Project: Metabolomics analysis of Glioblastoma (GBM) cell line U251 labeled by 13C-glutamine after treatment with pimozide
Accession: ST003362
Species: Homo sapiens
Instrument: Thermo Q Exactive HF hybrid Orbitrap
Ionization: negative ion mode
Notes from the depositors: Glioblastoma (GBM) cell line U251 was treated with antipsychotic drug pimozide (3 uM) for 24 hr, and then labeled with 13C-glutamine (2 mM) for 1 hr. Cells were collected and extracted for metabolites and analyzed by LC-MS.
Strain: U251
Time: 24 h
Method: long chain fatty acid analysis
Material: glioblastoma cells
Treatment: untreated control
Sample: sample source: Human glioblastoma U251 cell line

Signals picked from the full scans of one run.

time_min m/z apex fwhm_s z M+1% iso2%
10.70 209.155 5.3e4 3 - - -
10.70 485.001 5.0e4 14 - - -
10.70 557.364 1.5e5 3 1 44 -
10.70 609.320 1.3e5 4 1 31 -
10.70 495.746 8.1e4 3 - - -
10.70 597.015 5.5e4 1 - - -
10.70 592.301 5.0e4 3 - - -
10.70 530.302 2.4e5 3 - - -
10.70 584.358 2.2e5 3 - - -
10.70 590.348 1.6e5 3 - - -
10.70 636.350 2.8e5 4 1 33 -
10.70 663.025 7.5e4 17 - - -
10.70 196.026 7.0e4 5 - - -
10.70 697.055 6.8e4 47 - - -
10.70 647.345 5.1e4 2 - - -
10.71 270.217 1.2e5 3 - - -
10.71 604.364 1.2e5 3 1 45 -
10.71 532.301 8.7e4 4 - - -
10.71 637.010 6.7e4 10 - - -
10.71 493.011 6.0e4 1 - - -
10.71 533.044 5.9e4 7 - - -
10.71 716.294 5.5e4 3 - - -
10.71 564.330 1.1e5 3 1 36 -
10.71 578.347 9.3e4 3 - - -
10.71 665.048 8.8e4 71 - - -
10.71 614.265 7.4e4 3 - - -
10.71 594.343 7.0e4 3 1 37 -
10.71 598.337 6.1e4 4 - - -
10.71 581.023 5.8e4 6 - - -
10.71 565.050 5.2e4 9 - - -
10.71 591.349 6.2e4 3 - - -
10.71 677.044 5.9e4 29 - - -
10.71 627.038 5.2e4 1 - - -
10.71 704.339 4.9e4 4 - - -
10.71 583.044 6.9e4 29 - - -
10.71 605.007 6.7e4 43 - - -
10.71 645.029 5.3e4 1 - - -
10.72 567.012 4.9e4 16 - - -
10.72 777.322 2.7e5 2 1 60 19
10.72 501.037 5.6e4 11 - - -
10.72 293.213 1.4e5 3 - - -
10.73 555.218 1.7e5 3 1 31 -
10.73 502.149 1.7e5 3 1 31 -
10.73 544.268 1.4e5 4 1 36 -
10.73 477.332 5.0e4 2 - - -
10.73 361.225 5.0e4 4 - - -
10.73 707.048 4.9e4 7 - - -
10.73 569.230 1.0e5 3 1 41 -
10.74 317.123 5.9e4 5 - - -
10.74 411.350 5.5e4 2 - - -
10.74 360.222 2.4e5 4 - - -
10.74 451.151 1.6e5 2 1 26 -
10.74 506.092 1.3e5 2 1 35 -
10.74 660.390 8.5e4 2 1 40 -
10.74 509.270 6.5e4 3 - - -
10.74 379.157 6.0e4 4 - - -
10.74 508.268 8.2e4 5 - - -
10.74 313.239 6.3e4 4 - - -
10.74 637.014 5.3e4 3 - - -
10.75 317.089 2.3e5 4 1 18 -
10.75 502.294 5.1e4 4 - - -
10.76 223.030 1.3e5 4 - - -
10.76 291.161 1.3e5 7 - - -
10.76 535.313 5.6e4 3 - - -
10.77 568.269 2.6e5 4 1 32 -
10.77 295.228 2.5e5 5 1 22 -
10.77 316.249 6.2e4 3 - - -
10.77 330.265 5.1e4 3 - - -
10.77 297.245 5.8e4 4 - - -
10.78 538.351 5.5e4 3 - - -
10.78 726.423 5.0e4 3 - - -
10.78 385.345 8.1e4 3 - - -
10.78 371.329 1.1e5 3 - - -
10.79 594.283 1.6e5 3 - - -
10.79 608.296 1.2e5 3 1 34 -
10.79 636.392 2.6e5 3 1 36 11
10.79 626.221 1.1e5 3 1 43 -
10.79 416.375 9.1e4 3 1 28 -
10.79 637.005 6.6e4 3 - - -
10.79 663.024 5.3e4 12 - - -
10.80 613.031 5.7e4 7 - - -
10.80 613.025 5.4e4 2 - - -
10.80 719.216 8.5e4 3 1 43 -
10.80 488.081 6.0e4 3 - - -
10.80 583.289 2.4e5 3 1 28 -
10.80 701.294 1.3e5 3 1 32 -
10.80 502.149 1.3e5 3 1 33 -
10.80 687.278 1.2e5 4 1 30 -
10.80 777.322 7.7e4 2 1 63 -
10.81 451.151 1.3e5 3 1 32 -
10.81 506.092 1.1e5 3 - - -
10.81 615.055 6.0e4 9 - - -
10.81 270.216 1.4e5 4 - - -
10.81 493.306 5.4e4 3 - - -
10.81 511.351 1.4e5 3 1 33 -
10.82 319.249 7.1e4 3 - - -
10.82 359.208 2.0e5 4 1 23 -
10.82 333.265 8.2e4 3 - - -
10.82 505.258 7.9e4 3 - - -
10.82 491.362 6.8e4 2 - - -
